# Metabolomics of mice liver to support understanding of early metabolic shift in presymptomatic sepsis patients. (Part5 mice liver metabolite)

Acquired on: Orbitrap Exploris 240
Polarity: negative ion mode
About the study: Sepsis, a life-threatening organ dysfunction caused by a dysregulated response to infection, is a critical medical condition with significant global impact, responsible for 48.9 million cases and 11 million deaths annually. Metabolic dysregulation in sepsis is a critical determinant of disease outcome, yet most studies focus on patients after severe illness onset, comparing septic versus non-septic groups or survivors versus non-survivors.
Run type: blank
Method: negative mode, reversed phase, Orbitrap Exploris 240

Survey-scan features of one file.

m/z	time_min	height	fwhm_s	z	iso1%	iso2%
123.902	4.09	1.9e5	11	-	-	-
125.873	4.14	1.7e6	13	-	-	-
127.870	4.14	1.0e6	55	-	-	-
100.934	4.14	3.5e5	6	-	-	-
129.936	4.14	3.4e5	6	1	9	-
173.926	4.14	1.4e5	6	-	-	-
68.996	4.18	4.2e5	3	-	-	-
135.902	4.19	2.3e6	99	-	-	-
137.899	4.19	6.8e5	81	1	3	-
123.902	4.19	2.1e5	16	-	-	-
133.907	4.19	1.5e5	119	-	-	-
352.853	4.19	1.2e5	14	-	-	-
307.856	4.20	2.4e5	87	-	-	-
656.715	4.20	1.9e5	29	1	27	-
511.793	4.20	1.7e5	186	1	25	-
465.787	4.20	1.5e5	246	1	34	-
89.024	4.23	3.9e5	24	-	-	-
102.949	4.25	4.0e5	25	-	-	-
132.868	4.27	4.0e5	64	-	-	-
68.996	4.34	5.7e5	14	-	-	-
102.949	4.34	3.6e5	15	-	-	-
89.024	4.36	3.9e5	21	-	-	-
125.873	4.37	1.4e6	11	-	-	-
133.907	4.44	1.1e5	15	-	-	-
68.996	4.48	5.3e5	4	-	-	-
125.873	4.49	1.4e6	4	-	-	-
133.907	4.61	1.0e5	9	-	-	-
102.949	4.67	3.9e5	14	1	3	-
125.873	4.71	1.3e6	15	-	-	-
134.865	4.76	3.5e5	152	-	-	-
102.949	4.77	3.5e5	3	-	-	-
102.949	4.81	3.2e5	9	-	-	-
125.873	4.85	1.3e6	6	-	-	-
125.873	4.89	1.4e6	4	-	-	-
89.024	4.91	3.5e5	20	-	-	-
136.863	4.95	1.3e5	79	-	-	-
102.949	4.97	3.2e5	15	-	-	-
125.873	5.00	1.2e6	5	-	-	-
125.873	5.07	1.4e6	19	-	-	-
116.929	5.12	1.5e5	28	-	-	-
219.845	5.29	2.5e5	75	-	-	-
132.868	5.30	3.6e5	89	-	-	-
207.837	5.35	5.9e5	73	-	-	-
133.907	5.35	1.0e5	12	-	-	-
127.870	5.36	9.7e5	26	-	-	-
205.840	5.36	6.4e5	72	-	-	-
161.850	5.36	2.4e5	73	-	-	-
163.847	5.36	2.3e5	73	-	-	-
209.834	5.36	2.0e5	73	-	-	-
201.889	5.36	1.3e5	39	-	-	-
144.923	5.36	1.2e5	15	1	16	-
197.808	5.36	1.1e5	40	-	-	-
229.874	5.40	2.7e5	79	-	-	-
68.996	5.43	6.2e5	59	-	-	-
127.870	5.45	9.0e5	7	-	-	-
211.918	5.45	3.4e5	34	-	-	-
167.928	5.45	2.0e5	34	-	-	-
309.013	5.51	1.9e5	3	-	-	-
638.916	5.51	1.3e5	4	1	28	-
349.868	5.51	1.1e5	9	-	-	-
444.168	5.52	6.2e6	3	1	27	5
490.174	5.52	3.8e6	3	1	22	-
317.044	5.52	3.0e6	3	-	-	-
172.122	5.52	1.7e6	3	1	7	-
617.297	5.52	1.6e6	3	-	-	-
68.996	5.52	1.5e6	5	-	-	-
231.932	5.52	1.4e6	4	-	-	-
187.942	5.52	1.2e6	4	-	-	-
318.052	5.52	1.2e6	3	1	11	7
308.024	5.52	9.7e5	3	1	11	35
558.161	5.52	9.1e5	3	1	27	-
434.139	5.52	7.6e5	3	1	40	31
443.162	5.52	6.5e5	3	-	-	-
273.055	5.52	6.4e5	3	1	8	-
307.016	5.52	6.0e5	4	-	-	-
475.983	5.52	5.8e5	3	1	26	8
297.995	5.52	5.7e5	3	-	-	-
400.178	5.52	5.3e5	3	-	-	-
461.220	5.52	4.3e5	3	-	-	-
512.156	5.52	4.1e5	3	-	-	-
442.173	5.52	3.9e5	3	-	-	-
102.949	5.52	3.7e5	22	-	-	-
89.024	5.52	3.6e5	32	1	6	-
363.050	5.52	3.3e5	3	1	13	-
299.992	5.52	3.2e5	3	-	-	-
263.026	5.52	2.4e5	3	-	-	-
513.162	5.52	2.3e5	3	-	-	-
488.178	5.52	2.3e5	3	-	-	-
326.060	5.52	2.0e5	3	-	-	-
321.001	5.52	2.0e5	3	-	-	-
376.011	5.52	2.0e5	3	-	-	-
315.049	5.52	1.8e5	3	-	-	-
480.145	5.52	1.7e5	3	-	-	-
331.030	5.52	1.6e5	3	-	-	-
457.146	5.52	1.6e5	3	-	-	-
548.132	5.52	1.5e5	3	-	-	-
359.055	5.52	1.4e5	3	-	-	-
232.932	5.52	1.4e5	4	-	-	-
335.043	5.52	1.4e5	3	-	-	-
447.177	5.52	1.4e5	3	-	-	-
298.984	5.52	1.3e5	3	-	-	-
390.149	5.52	1.2e5	3	-	-	-
188.941	5.52	1.2e5	4	-	-	-
154.089	5.52	1.1e5	3	-	-	-
591.107	5.52	1.1e5	3	-	-	-
288.091	5.52	1.0e5	3	-	-	-
385.032	5.53	2.4e5	4	-	-	-
296.987	5.53	2.0e5	3	-	-	-
316.038	5.53	1.9e5	3	-	-	-
386.039	5.53	1.8e5	3	-	-	-
463.983	5.53	1.8e5	5	1	22	31
330.022	5.53	1.3e5	4	-	-	-
126.881	5.54	4.2e5	8	-	-	-
160.842	5.55	6.1e5	8	-	-	-
162.839	5.55	5.7e5	8	-	-	-
170.871	5.55	3.8e5	6	-	-	-
136.910	5.55	3.6e5	6	-	-	-
128.878	5.55	2.8e5	8	-	-	-
172.868	5.55	2.2e5	114	-	-	-
187.861	5.55	2.1e5	6	-	-	-
164.836	5.55	2.1e5	8	-	-	-
239.903	5.55	1.9e5	90	-	-	-
153.900	5.55	1.5e5	5	-	-	-
189.858	5.55	1.4e5	5	-	-	-
256.955	5.55	1.3e5	15	-	-	-
138.907	5.55	1.2e5	6	-	-	-
238.858	5.55	1.2e5	5	-	-	-
125.873	5.61	1.5e6	10	-	-	-
197.902	5.61	2.4e5	40	-	-	-
219.863	5.65	1.8e5	101	-	-	-
187.873	5.66	1.2e5	72	-	-	-
197.808	5.66	1.1e5	77	-	-	-
68.996	5.67	6.6e5	4	-	-	-
102.949	5.70	3.3e5	7	-	-	-
223.902	5.73	1.1e5	80	-	-	-
219.845	5.75	2.7e5	84	-	-	-
229.874	5.76	2.8e5	92	-	-	-
125.873	5.77	1.5e6	25	-	-	-
656.715	5.78	1.1e5	27	1	29	-
102.949	5.79	3.5e5	7	-	-	-
100.934	5.83	2.9e5	15	-	-	-
213.873	5.83	1.1e5	96	-	-	-
133.907	5.83	1.0e5	24	-	-	-
102.949	5.88	3.3e5	17	-	-	-
68.996	5.89	7.4e5	14	-	-	-
68.996	6.01	7.7e5	7	-	-	-
221.842	6.06	1.8e5	82	-	-	-
102.949	6.15	3.4e5	8	-	-	-
125.873	6.17	1.3e6	5	-	-	-
68.996	6.21	8.7e5	15	-	-	-
168.836	6.21	1.1e5	86	-	-	-
170.833	6.24	1.8e5	82	-	-	-
301.914	6.30	1.7e5	4	-	-	-
311.943	6.30	1.3e5	4	-	-	-
293.885	6.30	1.2e5	71	-	-	-
100.934	6.31	3.3e5	25	-	-	-
125.873	6.34	1.5e6	14	-	-	-
102.949	6.49	3.2e5	26	-	-	-
125.873	6.69	1.7e6	12	-	-	-
215.869	6.69	1.7e6	102	-	-	-
217.866	6.69	1.1e6	102	-	-	-
127.870	6.69	1.1e6	74	-	-	-
100.934	6.69	8.1e5	8	-	-	-
205.840	6.69	6.5e5	81	-	-	-
207.837	6.69	6.5e5	84	-	-	-
161.850	6.69	2.7e5	84	-	-	-
163.847	6.69	2.6e5	85	-	-	-
209.834	6.69	2.5e5	84	-	-	-
119.908	6.69	1.9e5	6	-	-	-
228.846	6.69	1.8e5	63	-	-	-
129.867	6.69	1.6e5	104	-	-	-
233.861	6.69	1.5e5	56	-	-	-
230.843	6.69	1.3e5	45	-	-	-
123.878	6.69	1.1e5	85	-	-	-
142.914	6.69	1.0e5	7	-	-	-
283.856	6.69	1.0e5	72	-	-	-
125.873	6.72	1.5e6	5	-	-	-
132.868	6.75	2.5e5	41	-	-	-
133.907	6.81	1.1e5	81	-	-	-
125.873	6.83	1.5e6	4	-	-	-
127.870	6.83	9.8e5	7	-	-	-
186.114	6.84	4.0e5	3	-	-	-
235.858	6.86	1.1e5	63	-	-	-
185.845	6.89	2.1e5	64	-	-	-
102.949	6.90	3.1e5	22	-	-	-
126.881	6.90	3.1e5	53	-	-	-
197.890	6.90	1.5e5	102	-	-	-
289.140	6.90	1.3e5	3	-	-	-
173.082	7.02	2.5e5	3	-	-	-
244.985	7.02	1.7e5	4	-	-	-
328.827	7.04	1.2e5	130	-	-	-
248.887	7.07	1.4e5	167	-	-	-
125.873	7.10	1.3e6	9	-	-	-
127.870	7.10	8.7e5	25	1	3	-
100.934	7.10	6.9e5	9	-	-	-
129.936	7.10	4.1e5	21	-	-	-
279.905	7.10	1.5e5	52	-	-	-
183.848	7.16	3.3e5	75	-	-	-
193.877	7.16	2.4e5	46	-	-	-
149.887	7.16	2.3e5	45	-	-	-
100.934	7.18	4.1e5	3	-	-	-
239.093	7.18	1.3e5	3	-	-	-
138.020	7.24	9.1e5	3	1	7	-
298.943	7.24	4.7e5	3	-	-	-
183.005	7.24	1.2e5	3	-	-	-
309.963	7.27	1.0e6	3	1	14	10
100.934	7.27	9.1e5	6	-	-	-
299.935	7.27	8.1e5	3	1	14	38
289.906	7.27	1.5e5	3	-	-	-
322.941	7.27	1.2e5	3	-	-	-
187.098	7.28	1.7e6	3	1	10	-
339.956	7.28	8.4e5	3	1	19	10
329.927	7.28	5.1e5	3	1	15	41
223.028	7.28	3.7e5	3	-	-	-
352.933	7.28	1.4e5	3	-	-	-
241.039	7.29	1.2e5	3	-	-	-
171.103	7.33	4.7e5	3	-	-	-
338.023	7.33	2.2e5	3	-	-	-
348.051	7.33	2.0e5	3	-	-	-
197.963	7.33	1.3e5	109	-	-	-
100.934	7.35	6.1e5	3	-	-	-
214.145	7.36	1.2e5	3	-	-	-
412.207	7.38	1.5e6	3	1	21	-
361.209	7.38	8.3e5	3	1	18	-
344.219	7.38	4.5e5	3	1	20	-
298.214	7.38	3.1e5	3	-	-	-
334.190	7.38	2.9e5	3	-	-	-
253.192	7.38	1.6e5	3	-	-	-
357.196	7.38	1.3e5	3	-	-	-
236.096	7.39	2.0e5	3	-	-	-
385.961	7.40	7.4e5	3	1	20	10
223.028	7.40	5.0e5	3	-	-	-
375.932	7.40	3.0e5	3	1	20	48
241.039	7.40	1.1e5	3	-	-	-
287.198	7.41	1.2e5	3	-	-	-
309.101	7.44	2.2e5	3	-	-	-
165.979	7.49	1.7e5	3	-	-	-
201.113	7.50	2.2e5	3	-	-	-
228.160	7.56	1.9e5	3	-	-	-
250.976	7.58	2.1e5	3	-	-	-
134.988	7.58	1.1e5	3	-	-	-
100.934	7.60	1.5e6	15	-	-	-
309.101	7.61	3.0e5	3	-	-	-
462.878	7.65	1.1e5	67	-	-	-
215.129	7.68	2.6e5	3	-	-	-
299.198	7.68	2.2e5	3	-	-	-
431.229	7.68	1.4e5	3	1	23	-
242.176	7.72	1.6e6	3	1	14	-
387.098	7.72	1.8e5	3	-	-	-
199.134	7.72	1.2e5	3	-	-	-
413.975	7.73	1.3e6	3	1	28	14
297.047	7.73	4.0e5	3	-	-	-
403.945	7.73	3.6e5	3	1	25	51
281.027	7.73	1.6e5	3	-	-	-
426.952	7.73	1.1e5	3	-	-	-
68.996	7.76	1.7e6	82	-	-	-
459.980	7.79	2.3e5	3	-	-	-
383.982	7.82	8.2e6	3	1	24	9
373.953	7.82	3.6e6	3	1	20	40
396.960	7.82	8.8e5	3	1	20	-
381.987	7.82	5.2e5	3	-	-	-
394.890	7.82	4.5e5	101	-	-	-
451.969	7.82	3.5e5	3	-	-	-
363.924	7.82	2.3e5	3	-	-	-
355.029	7.82	2.2e5	2	-	-	-
371.958	7.82	1.9e5	3	-	-	-
365.921	7.82	1.7e5	3	-	-	-
400.972	7.82	1.5e5	3	-	-	-
377.947	7.82	1.2e5	3	-	-	-
447.980	7.82	1.1e5	3	-	-	-
386.931	7.82	1.0e5	3	-	-	-
370.003	7.83	1.8e5	3	-	-	-
427.989	7.83	1.5e5	3	-	-	-
68.996	7.87	1.4e6	5	-	-	-
144.923	7.94	6.1e5	74	-	-	-
186.904	7.94	1.2e5	61	-	-	-
293.176	7.96	5.8e5	3	1	19	-
428.070	7.96	2.3e5	3	-	-	-
438.098	7.96	1.8e5	3	-	-	-
418.041	7.96	1.1e5	3	-	-	-
223.901	7.99	1.1e5	32	-	-	-
207.139	8.01	7.5e5	3	1	14	-
331.249	8.02	2.7e5	3	-	-	-
239.129	8.02	2.3e5	3	-	-	-
473.996	8.03	1.7e5	6	1	35	-
429.988	8.04	2.1e5	3	-	-	-
419.959	8.04	1.6e5	3	-	-	-
243.160	8.05	1.4e5	3	-	-	-
472.834	8.07	4.6e5	101	-	-	-
608.809	8.07	1.3e5	83	-	-	-
316.948	8.07	1.1e5	85	-	-	-
129.976	8.07	1.0e5	130	-	-	-
540.821	8.09	2.2e5	90	-	-	-
390.044	8.11	3.4e5	3	1	19	-
380.015	8.11	3.3e5	3	-	-	-
334.010	8.11	1.9e5	3	-	-	-
344.038	8.11	1.2e5	3	-	-	-
336.026	8.12	1.5e5	4	-	-	-
346.054	8.12	1.4e5	4	-	-	-
227.165	8.12	1.1e5	3	-	-	-
159.897	8.16	1.5e5	57	-	-	-
224.896	8.19	5.4e5	63	-	-	-
125.873	8.21	1.4e6	34	-	-	-
127.870	8.21	9.6e5	65	-	-	-
238.875	8.21	3.4e5	63	-	-	-
207.837	8.21	2.9e5	62	-	-	-
194.082	8.23	3.2e5	3	-	-	-
792.690	8.25	1.0e5	72	-	-	-
458.001	8.27	2.4e6	3	1	30	17
447.972	8.27	9.6e5	3	1	25	40
470.979	8.27	2.3e5	3	-	-	-
456.861	8.27	1.5e5	61	-	-	-
525.989	8.27	1.2e5	3	-	-	-
456.005	8.28	1.6e5	3	-	-	-
235.926	8.34	2.7e6	74	-	-	-
145.931	8.34	2.6e6	73	-	-	-
125.873	8.34	1.4e6	20	-	-	-
68.996	8.34	1.4e6	19	-	-	-
137.899	8.34	8.2e5	66	-	-	-
158.908	8.34	2.3e5	62	-	-	-
252.916	8.34	1.8e5	57	-	-	-
443.831	8.34	1.4e5	86	-	-	-
243.890	8.35	2.1e5	71	-	-	-
129.867	8.35	1.5e5	65	-	-	-
474.835	8.36	1.6e5	86	-	-	-
223.901	8.38	1.0e5	24	-	-	-
143.935	8.39	1.9e5	55	-	-	-
114.918	8.39	1.2e5	54	-	-	-
253.919	8.40	1.8e5	121	-	-	-
343.260	8.41	3.2e5	3	1	17	-
328.213	8.42	1.9e5	3	-	-	-
123.878	8.42	1.0e5	58	-	-	-
349.836	8.45	1.7e5	70	-	-	-
378.918	8.45	1.1e5	61	-	-	-
240.872	8.47	1.3e5	59	-	-	-
299.234	8.47	1.1e5	3	-	-	-
524.849	8.47	1.0e5	70	-	-	-
239.067	8.48	3.7e5	3	1	8	-
102.934	8.49	1.0e5	7	-	-	-
265.148	8.50	3.6e6	3	1	14	4
333.135	8.50	1.9e5	3	-	-	-
534.805	8.50	1.4e5	51	-	-	-
350.125	8.50	1.4e5	3	-	-	-
230.843	8.50	1.1e5	59	-	-	-
401.123	8.50	1.1e5	3	-	-	-
297.153	8.56	2.2e6	8	1	17	4
365.140	8.56	1.4e5	9	-	-	-
221.947	8.57	1.7e6	73	1	5	-
248.904	8.57	3.2e5	64	-	-	-
238.937	8.57	1.4e5	18	-	-	-
217.866	8.58	9.2e5	65	-	-	-
169.925	8.58	2.3e5	64	-	-	-
203.886	8.59	2.8e5	63	-	-	-
219.863	8.59	1.6e5	62	-	-	-
150.877	8.60	1.6e5	59	-	-	-
133.907	8.61	1.7e5	57	-	-	-
211.918	8.62	1.4e6	66	1	4	-
177.957	8.62	8.3e5	73	-	-	-
122.894	8.62	1.1e5	64	-	-	-
91.912	8.63	1.5e5	64	-	-	-
135.902	8.66	2.5e6	66	-	-	-
125.873	8.66	1.5e6	11	-	-	-
157.899	8.66	2.5e5	62	-	-	-
289.934	8.66	2.3e5	62	-	-	-
303.913	8.66	1.4e5	58	-	-	-
161.850	8.66	1.2e5	62	-	-	-
223.901	8.66	1.0e5	13	-	-	-
225.897	8.68	2.2e6	68	-	-	-
215.868	8.68	1.5e6	65	-	-	-
167.928	8.68	7.5e5	66	-	-	-
213.915	8.68	4.5e5	64	-	-	-
201.889	8.68	4.5e5	64	-	-	-
205.840	8.68	3.0e5	59	-	-	-
123.902	8.68	2.4e5	67	-	-	-
279.905	8.68	2.3e5	57	-	-	-
142.914	8.68	2.1e5	68	-	-	-
163.847	8.68	1.3e5	59	-	-	-
293.885	8.68	1.1e5	64	-	-	-
313.239	8.69	2.5e5	3	-	-	-
371.901	8.69	1.0e5	73	-	-	-
227.894	8.72	6.9e5	68	-	-	-
234.924	8.72	5.3e5	64	-	-	-
226.892	8.72	1.8e5	62	-	-	-
228.846	8.72	1.6e5	57	-	-	-
214.867	8.72	1.2e5	60	-	-	-
148.879	8.73	4.0e5	62	-	-	-
618.764	8.74	1.9e5	90	-	-	-
206.973	8.75	1.0e6	70	-	-	-
412.192	8.78	1.2e5	3	-	-	-
546.199	8.79	9.7e5	6	1	41	34
569.206	8.79	1.8e5	6	1	56	-
556.228	8.80	2.1e6	5	1	53	14
579.218	8.80	3.2e5	4	1	24	-
527.275	8.80	2.1e5	4	-	-	-
761.198	8.80	1.5e5	5	-	-	-
647.205	8.80	1.5e5	4	-	-	-
113.989	8.80	1.4e5	7	-	-	-
229.937	8.80	1.1e5	7	-	-	-
411.305	8.81	2.7e7	4	1	27	4
457.311	8.81	2.4e7	4	1	28	5
